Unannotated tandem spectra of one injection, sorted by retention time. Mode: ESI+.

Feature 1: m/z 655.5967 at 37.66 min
637.584 (I=100); 399.361 (I=43); 282.279 (I=12); 100.075 (I=7); 338.302 (I=7); 356.319 (I=7); 637.544 (I=6)

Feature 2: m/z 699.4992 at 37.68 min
386.301 (I=100); 654.446 (I=53); 502.360 (I=43); 699.496 (I=28); 239.235 (I=20); 386.330 (I=19); 385.310 (I=19); 520.392 (I=15); 654.429 (I=8); 240.235 (I=7); 520.350 (I=7); 119.079 (I=7); 69.037 (I=5); 221.083 (I=5)

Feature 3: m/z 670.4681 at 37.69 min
385.292 (I=100); 519.374 (I=87); 501.365 (I=54); 653.435 (I=46); 135.078 (I=30); 119.087 (I=28); 653.468 (I=25); 523.462 (I=23); 519.403 (I=17); 411.300 (I=15); 397.305 (I=15); 519.347 (I=14); 239.227 (I=12); 425.307 (I=8)

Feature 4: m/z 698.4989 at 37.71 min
385.300 (I=100); 519.374 (I=84); 698.496 (I=81); 119.087 (I=40); 653.430 (I=27); 239.244 (I=23); 519.346 (I=22); 239.234 (I=19); 681.484 (I=18); 501.343 (I=16); 385.317 (I=16); 384.079 (I=14); 425.315 (I=11); 369.136 (I=10)

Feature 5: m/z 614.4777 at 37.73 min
359.064 (I=100); 283.042 (I=48); 357.050 (I=37); 415.268 (I=27); 357.063 (I=25); 357.078 (I=25); 356.076 (I=25); 133.086 (I=23); 89.058 (I=12); 281.053 (I=7)

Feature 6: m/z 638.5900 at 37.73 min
638.590 (I=100); 282.278 (I=16); 356.334 (I=12); 100.079 (I=10); 283.285 (I=7)

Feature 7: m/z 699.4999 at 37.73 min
699.499 (I=100); 520.367 (I=27); 502.346 (I=26); 107.088 (I=23); 258.260 (I=19); 119.087 (I=16); 654.450 (I=15); 385.297 (I=11); 386.299 (I=6); 135.083 (I=3)

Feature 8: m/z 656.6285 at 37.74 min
638.590 (I=100); 638.562 (I=39); 400.364 (I=26); 283.291 (I=15); 439.338 (I=14); 399.334 (I=13); 399.362 (I=12); 283.274 (I=11); 100.080 (I=11); 400.341 (I=10); 595.549 (I=9); 595.528 (I=8); 356.306 (I=7); 282.280 (I=6)

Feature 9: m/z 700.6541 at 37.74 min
637.580 (I=100); 655.609 (I=36); 399.345 (I=18); 399.370 (I=13); 682.620 (I=12); 655.576 (I=9); 282.275 (I=8); 594.558 (I=8); 356.313 (I=5)

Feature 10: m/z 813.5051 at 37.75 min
813.516 (I=100); 795.498 (I=9); 80.949 (I=2)

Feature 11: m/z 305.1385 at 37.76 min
193.015 (I=100); 91.053 (I=52); 92.060 (I=40); 213.239 (I=35); 165.011 (I=23); 165.022 (I=23); 58.068 (I=14); 219.990 (I=9)

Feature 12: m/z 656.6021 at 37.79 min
638.585 (I=100); 656.594 (I=19); 400.361 (I=18); 399.355 (I=17); 283.285 (I=13); 357.323 (I=7); 282.291 (I=5); 100.076 (I=4)

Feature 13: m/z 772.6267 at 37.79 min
425.345 (I=100); 295.928 (I=83); 453.316 (I=34); 80.946 (I=15)

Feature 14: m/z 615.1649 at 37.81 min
358.056 (I=100); 356.054 (I=100); 357.068 (I=67); 284.046 (I=59); 270.002 (I=58); 283.051 (I=44); 282.047 (I=44); 372.078 (I=17)

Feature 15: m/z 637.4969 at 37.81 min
282.276 (I=100); 637.490 (I=85); 100.077 (I=67); 283.259 (I=50); 198.851 (I=42); 338.309 (I=41); 635.549 (I=19)

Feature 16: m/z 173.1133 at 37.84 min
71.062 (I=100); 103.031 (I=93); 76.023 (I=91); 158.061 (I=51); 69.048 (I=32); 61.001 (I=29); 90.902 (I=22); 144.083 (I=21); 158.090 (I=20); 88.012 (I=20); 141.057 (I=17); 128.145 (I=14); 173.114 (I=14); 70.051 (I=13)

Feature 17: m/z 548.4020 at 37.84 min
306.143 (I=100); 305.138 (I=86); 193.013 (I=66); 194.015 (I=28); 323.145 (I=5); 165.021 (I=4)

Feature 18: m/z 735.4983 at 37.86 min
735.497 (I=100); 677.567 (I=82); 677.590 (I=45); 677.607 (I=43); 477.327 (I=12); 82.945 (I=10)

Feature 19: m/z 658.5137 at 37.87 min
658.518 (I=100); 227.208 (I=38); 401.369 (I=38); 196.861 (I=26); 211.206 (I=9)

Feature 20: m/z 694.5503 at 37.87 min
694.554 (I=100); 281.252 (I=29); 227.202 (I=9)

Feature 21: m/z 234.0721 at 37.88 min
216.116 (I=100); 198.117 (I=32); 84.081 (I=13); 162.046 (I=6)

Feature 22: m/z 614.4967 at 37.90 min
614.494 (I=100); 415.260 (I=79); 357.078 (I=73); 283.046 (I=65); 358.061 (I=46); 297.081 (I=34); 281.052 (I=33); 225.066 (I=29); 283.032 (I=25); 268.998 (I=24); 359.063 (I=18); 209.024 (I=14); 196.862 (I=14); 149.136 (I=12)

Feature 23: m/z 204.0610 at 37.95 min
188.112 (I=100); 189.107 (I=56); 75.929 (I=18); 174.087 (I=14); 160.107 (I=13); 67.057 (I=8)

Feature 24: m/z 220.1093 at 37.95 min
96.895 (I=100); 150.061 (I=71); 205.159 (I=64); 105.066 (I=46); 128.063 (I=33); 91.058 (I=28); 202.130 (I=21); 174.115 (I=19); 159.073 (I=18); 84.084 (I=13)

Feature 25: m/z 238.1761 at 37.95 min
222.081 (I=100); 92.051 (I=30); 148.076 (I=13); 119.056 (I=11); 94.069 (I=5)

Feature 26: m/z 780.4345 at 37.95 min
432.687 (I=100); 430.690 (I=77); 664.517 (I=48); 662.535 (I=48); 316.774 (I=22); 548.598 (I=15); 312.764 (I=11); 196.869 (I=9)

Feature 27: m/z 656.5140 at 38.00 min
467.372 (I=100); 656.520 (I=89); 638.596 (I=79); 383.244 (I=76); 595.549 (I=18); 283.277 (I=16); 638.559 (I=12); 155.103 (I=12); 400.373 (I=10); 383.217 (I=8); 370.740 (I=6)

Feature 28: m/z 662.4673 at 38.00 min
662.468 (I=100); 283.265 (I=11); 406.231 (I=3); 490.381 (I=3); 255.221 (I=2); 283.286 (I=2); 136.058 (I=1); 155.097 (I=1); 490.355 (I=1); 468.363 (I=1)

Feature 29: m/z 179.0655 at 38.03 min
179.062 (I=100); 163.036 (I=48); 134.087 (I=35); 108.003 (I=31); 164.034 (I=29); 136.020 (I=13); 51.025 (I=5)

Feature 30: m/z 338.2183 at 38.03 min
321.327 (I=100); 293.103 (I=43); 114.093 (I=40); 233.218 (I=38); 95.090 (I=35); 293.123 (I=31); 135.123 (I=25); 303.306 (I=22); 123.119 (I=20); 69.073 (I=19); 55.060 (I=13); 219.208 (I=11); 91.054 (I=10); 79.058 (I=10)

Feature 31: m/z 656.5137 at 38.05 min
467.362 (I=100); 656.506 (I=69); 383.246 (I=61); 638.602 (I=56); 400.354 (I=28); 283.254 (I=27); 638.562 (I=26); 467.384 (I=13); 430.668 (I=13); 397.297 (I=12); 509.440 (I=9); 509.460 (I=7); 100.072 (I=6)

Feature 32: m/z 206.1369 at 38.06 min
134.095 (I=100); 150.026 (I=93); 88.047 (I=71); 191.127 (I=60); 91.056 (I=31); 122.033 (I=24); 57.072 (I=16); 137.061 (I=13); 57.035 (I=8)

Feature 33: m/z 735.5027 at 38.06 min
577.358 (I=100); 735.510 (I=63); 563.332 (I=44); 563.359 (I=44); 258.818 (I=30); 256.816 (I=22); 689.466 (I=12); 533.322 (I=11); 506.338 (I=10)

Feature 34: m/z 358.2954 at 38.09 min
341.102 (I=100); 340.360 (I=82); 174.011 (I=59); 152.062 (I=24)

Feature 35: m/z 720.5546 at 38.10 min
720.547 (I=100); 602.651 (I=18); 283.261 (I=16); 455.759 (I=12)

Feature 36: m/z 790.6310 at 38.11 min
790.623 (I=100); 631.617 (I=14); 519.419 (I=6); 254.825 (I=6); 283.835 (I=5); 629.612 (I=5); 629.641 (I=5); 228.020 (I=4); 295.930 (I=2); 256.821 (I=1); 184.889 (I=1); 174.025 (I=1)

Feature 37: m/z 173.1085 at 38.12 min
71.064 (I=100); 103.033 (I=93); 76.022 (I=78); 69.047 (I=57); 90.906 (I=42); 70.056 (I=33); 173.110 (I=25); 158.062 (I=23); 61.003 (I=22); 88.010 (I=19); 131.927 (I=16); 129.031 (I=16); 128.139 (I=16); 88.020 (I=14)

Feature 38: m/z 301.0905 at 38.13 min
184.973 (I=100)

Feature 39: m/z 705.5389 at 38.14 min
85.099 (I=100)

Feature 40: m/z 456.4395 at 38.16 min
456.439 (I=100); 227.203 (I=36); 256.257 (I=17); 256.272 (I=7); 227.221 (I=6)

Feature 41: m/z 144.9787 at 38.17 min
62.931 (I=100); 98.099 (I=68); 57.937 (I=55); 77.039 (I=50); 98.960 (I=41); 127.041 (I=38); 102.047 (I=36); 115.053 (I=31); 143.067 (I=25); 91.053 (I=21); 143.078 (I=21); 103.956 (I=21); 103.056 (I=21); 99.103 (I=20)

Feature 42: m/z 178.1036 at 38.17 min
162.036 (I=100); 106.064 (I=32); 91.056 (I=30); 77.039 (I=29); 65.040 (I=27); 120.086 (I=25); 163.048 (I=25); 160.070 (I=19); 130.062 (I=18); 109.010 (I=12); 72.047 (I=10); 107.069 (I=8); 93.062 (I=7); 51.027 (I=5)

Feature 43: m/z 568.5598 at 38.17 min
311.284 (I=100); 284.297 (I=91); 330.337 (I=32); 283.258 (I=23); 284.276 (I=15); 80.949 (I=12); 312.315 (I=8)

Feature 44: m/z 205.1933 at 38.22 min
149.021 (I=100); 87.048 (I=47); 85.036 (I=19); 65.041 (I=19); 91.053 (I=16); 121.030 (I=14); 87.040 (I=8); 107.087 (I=4)

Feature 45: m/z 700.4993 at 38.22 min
700.509 (I=100); 655.439 (I=64); 655.467 (I=37); 119.083 (I=30); 120.087 (I=26); 427.304 (I=15); 537.491 (I=15); 551.469 (I=10); 355.061 (I=8); 185.080 (I=7); 495.463 (I=7); 455.335 (I=7); 441.323 (I=6); 521.378 (I=5)

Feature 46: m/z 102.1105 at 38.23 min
58.066 (I=100); 74.096 (I=16); 72.080 (I=11)

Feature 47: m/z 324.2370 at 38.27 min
279.096 (I=100); 201.047 (I=53); 173.054 (I=17); 306.210 (I=10); 149.025 (I=7)

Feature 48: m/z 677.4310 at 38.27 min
677.427 (I=100); 631.499 (I=4); 136.062 (I=3); 284.281 (I=2); 57.076 (I=1)

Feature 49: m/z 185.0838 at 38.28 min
57.937 (I=100); 98.961 (I=46); 58.945 (I=34); 85.939 (I=11); 102.929 (I=8); 84.946 (I=7); 126.968 (I=5)

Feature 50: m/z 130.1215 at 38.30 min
77.038 (I=100); 103.052 (I=35); 51.028 (I=32); 50.018 (I=13); 128.046 (I=12); 128.054 (I=8); 84.081 (I=8); 56.055 (I=8); 75.021 (I=5); 57.076 (I=5)

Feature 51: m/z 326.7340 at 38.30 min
98.983 (I=100); 152.062 (I=27); 215.024 (I=11)

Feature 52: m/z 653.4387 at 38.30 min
119.085 (I=100); 653.430 (I=81)

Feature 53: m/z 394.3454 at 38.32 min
394.345 (I=100); 323.259 (I=24); 134.097 (I=13); 322.256 (I=8); 251.163 (I=6); 252.172 (I=2); 237.153 (I=2)

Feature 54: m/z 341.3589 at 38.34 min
341.361 (I=100); 229.049 (I=26); 247.047 (I=24); 152.060 (I=20); 165.068 (I=17); 182.077 (I=14); 65.038 (I=10); 228.094 (I=8); 82.943 (I=5); 80.947 (I=5); 151.050 (I=4); 165.080 (I=2)

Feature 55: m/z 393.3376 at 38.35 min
322.254 (I=100); 250.157 (I=17); 251.166 (I=13); 236.143 (I=6)

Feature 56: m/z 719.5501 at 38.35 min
719.552 (I=100); 719.519 (I=58); 719.580 (I=19); 719.447 (I=16); 719.593 (I=5); 719.476 (I=3)

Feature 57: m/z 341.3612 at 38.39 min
341.356 (I=100); 152.062 (I=25); 165.070 (I=23); 229.041 (I=20); 243.119 (I=6); 80.949 (I=3); 65.039 (I=3); 247.055 (I=3); 167.085 (I=2)

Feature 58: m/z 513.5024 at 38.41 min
513.506 (I=100); 283.265 (I=26); 257.264 (I=19); 196.869 (I=12); 256.266 (I=5); 80.947 (I=1)

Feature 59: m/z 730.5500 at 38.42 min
255.234 (I=100); 196.866 (I=88)

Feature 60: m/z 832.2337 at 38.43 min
832.242 (I=100); 355.070 (I=96); 341.018 (I=50); 281.051 (I=35); 221.087 (I=17); 415.032 (I=16); 267.001 (I=14); 415.047 (I=13); 751.506 (I=6); 147.065 (I=5); 207.028 (I=4); 429.089 (I=4)

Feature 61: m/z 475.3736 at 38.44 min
149.025 (I=100); 363.173 (I=5)

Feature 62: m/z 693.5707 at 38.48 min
693.497 (I=100); 693.591 (I=71); 693.547 (I=32); 693.473 (I=29); 693.451 (I=19); 693.429 (I=16); 693.572 (I=16); 693.362 (I=5)

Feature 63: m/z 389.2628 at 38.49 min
268.000 (I=100); 356.074 (I=62); 251.973 (I=42); 73.048 (I=31); 267.002 (I=30); 250.970 (I=23); 372.100 (I=21); 356.053 (I=15); 282.056 (I=13); 281.054 (I=10); 249.996 (I=7); 356.032 (I=6); 266.029 (I=5)

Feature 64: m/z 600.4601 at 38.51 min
80.945 (I=100)

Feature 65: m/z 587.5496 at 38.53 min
587.545 (I=100); 256.828 (I=2); 138.908 (I=1)

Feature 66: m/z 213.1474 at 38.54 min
196.085 (I=100); 197.096 (I=70); 211.097 (I=53); 195.078 (I=13); 169.083 (I=11); 194.074 (I=11); 169.074 (I=10); 168.069 (I=8); 167.063 (I=8); 145.079 (I=6); 185.109 (I=5); 89.037 (I=4); 179.065 (I=4); 182.078 (I=4)

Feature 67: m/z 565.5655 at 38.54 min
282.278 (I=100); 565.574 (I=71); 310.310 (I=68); 309.339 (I=24); 281.303 (I=22); 310.298 (I=17); 299.306 (I=15); 547.479 (I=15); 327.327 (I=14); 310.324 (I=14); 281.278 (I=8); 309.330 (I=6); 281.840 (I=5); 80.947 (I=4)

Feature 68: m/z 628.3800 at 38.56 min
628.375 (I=100); 404.124 (I=10); 404.105 (I=8); 134.066 (I=7); 516.225 (I=6); 516.244 (I=6); 415.270 (I=5); 136.040 (I=5)

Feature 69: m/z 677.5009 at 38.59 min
677.500 (I=100); 293.171 (I=10)

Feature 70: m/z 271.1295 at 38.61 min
215.173 (I=100); 213.009 (I=99); 181.098 (I=92); 135.092 (I=79); 225.170 (I=68); 157.086 (I=57); 55.059 (I=51); 130.067 (I=26)

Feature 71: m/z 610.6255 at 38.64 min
355.066 (I=100); 565.567 (I=52); 310.307 (I=51); 281.057 (I=35); 221.087 (I=26); 282.281 (I=25); 266.998 (I=22); 299.286 (I=20); 356.065 (I=14); 415.033 (I=10); 281.032 (I=10); 326.972 (I=9); 311.299 (I=9); 400.981 (I=8)

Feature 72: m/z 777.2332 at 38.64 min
446.126 (I=100); 341.024 (I=87); 504.089 (I=81); 342.020 (I=79); 355.059 (I=49); 223.074 (I=35); 356.080 (I=35); 281.049 (I=34); 282.049 (I=34); 371.110 (I=30); 281.065 (I=26); 429.064 (I=25); 377.263 (I=23); 731.522 (I=21)

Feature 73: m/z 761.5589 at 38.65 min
343.013 (I=100); 283.058 (I=30)

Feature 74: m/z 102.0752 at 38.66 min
58.067 (I=100); 72.082 (I=14); 74.095 (I=12)

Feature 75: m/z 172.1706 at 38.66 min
157.087 (I=100); 84.082 (I=53); 98.964 (I=29); 156.074 (I=18); 57.073 (I=5)

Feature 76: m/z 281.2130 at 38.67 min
151.025 (I=100); 150.034 (I=50); 223.044 (I=40); 178.995 (I=36); 149.030 (I=25); 57.077 (I=5)

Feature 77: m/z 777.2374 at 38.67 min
356.070 (I=100); 355.063 (I=86); 281.053 (I=60); 430.099 (I=59); 372.100 (I=57); 268.003 (I=54); 282.044 (I=50); 446.104 (I=46); 297.088 (I=39); 371.096 (I=37); 266.998 (I=37); 429.087 (I=34); 224.062 (I=33); 430.068 (I=33)

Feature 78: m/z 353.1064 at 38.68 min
230.133 (I=100); 80.949 (I=20); 202.041 (I=16)

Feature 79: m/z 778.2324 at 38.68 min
355.056 (I=100); 357.066 (I=86); 373.089 (I=71); 281.053 (I=53); 341.016 (I=51); 266.994 (I=45); 371.107 (I=33); 268.999 (I=31); 356.076 (I=31); 431.079 (I=31); 445.111 (I=30); 297.071 (I=26); 282.056 (I=25); 223.066 (I=21)

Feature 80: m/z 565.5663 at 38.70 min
310.311 (I=100); 282.278 (I=84); 565.560 (I=50); 281.290 (I=36); 309.336 (I=17); 327.345 (I=13); 309.320 (I=12); 299.312 (I=9); 327.325 (I=7); 299.296 (I=7)

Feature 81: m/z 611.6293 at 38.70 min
356.075 (I=100); 566.575 (I=94); 566.557 (I=93); 282.273 (I=57); 283.284 (I=47); 310.311 (I=44); 355.071 (I=43); 310.324 (I=43); 311.312 (I=33); 593.517 (I=31); 221.085 (I=26); 267.997 (I=25); 282.305 (I=22); 357.068 (I=20)

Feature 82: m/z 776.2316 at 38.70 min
355.074 (I=100); 776.223 (I=79); 371.102 (I=77); 341.013 (I=45); 445.119 (I=41); 281.050 (I=35); 429.086 (I=32); 503.106 (I=31); 207.037 (I=26); 266.997 (I=26); 429.104 (I=21); 281.064 (I=17); 223.064 (I=14); 297.103 (I=13)

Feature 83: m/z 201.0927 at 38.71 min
183.103 (I=100); 128.143 (I=99); 159.064 (I=70); 186.070 (I=63); 183.074 (I=63); 160.075 (I=58); 171.100 (I=54); 128.056 (I=52); 184.102 (I=50); 57.061 (I=49); 84.080 (I=42); 85.089 (I=38); 82.945 (I=38); 104.047 (I=38)

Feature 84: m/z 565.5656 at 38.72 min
565.563 (I=100); 310.311 (I=86); 282.282 (I=78); 309.329 (I=29); 281.293 (I=25); 299.306 (I=16); 327.333 (I=16); 547.542 (I=5)

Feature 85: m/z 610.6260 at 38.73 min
355.071 (I=100); 565.561 (I=94); 282.276 (I=64); 310.316 (I=47); 565.583 (I=46); 221.082 (I=30); 266.995 (I=27); 309.333 (I=23); 400.976 (I=21); 281.298 (I=19); 310.296 (I=11); 327.346 (I=10); 281.053 (I=10); 327.326 (I=7)

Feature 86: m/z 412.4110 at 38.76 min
230.248 (I=100); 412.417 (I=56); 212.242 (I=34); 322.141 (I=7); 227.191 (I=4)

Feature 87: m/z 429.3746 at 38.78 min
338.347 (I=100); 321.312 (I=20); 371.171 (I=8); 321.334 (I=8); 303.309 (I=7)

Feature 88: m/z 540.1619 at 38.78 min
419.038 (I=100); 283.049 (I=39); 283.064 (I=29); 282.049 (I=29); 507.128 (I=24); 222.091 (I=21); 285.054 (I=18); 256.276 (I=17); 251.001 (I=17); 284.303 (I=12); 149.057 (I=9); 328.977 (I=6); 267.032 (I=6)

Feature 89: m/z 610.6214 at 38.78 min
565.566 (I=100); 355.069 (I=81); 310.310 (I=50); 282.280 (I=29); 267.005 (I=20); 281.295 (I=16); 327.333 (I=14); 400.983 (I=13); 281.055 (I=12); 221.082 (I=10); 309.335 (I=9); 147.070 (I=8); 415.018 (I=6); 299.298 (I=5)

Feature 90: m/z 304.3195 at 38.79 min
212.239 (I=100); 91.056 (I=83); 113.063 (I=14); 212.218 (I=8); 58.067 (I=6); 72.084 (I=5); 58.076 (I=4)

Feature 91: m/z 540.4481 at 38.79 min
284.288 (I=100); 311.281 (I=84); 283.053 (I=80); 283.263 (I=80); 256.820 (I=51); 256.261 (I=51); 311.303 (I=42); 256.279 (I=25); 147.065 (I=19)

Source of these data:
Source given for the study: vinegar
Acquired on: Agilent 5977B,  TripleTOF5600
Run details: material: commercial vinegar
Data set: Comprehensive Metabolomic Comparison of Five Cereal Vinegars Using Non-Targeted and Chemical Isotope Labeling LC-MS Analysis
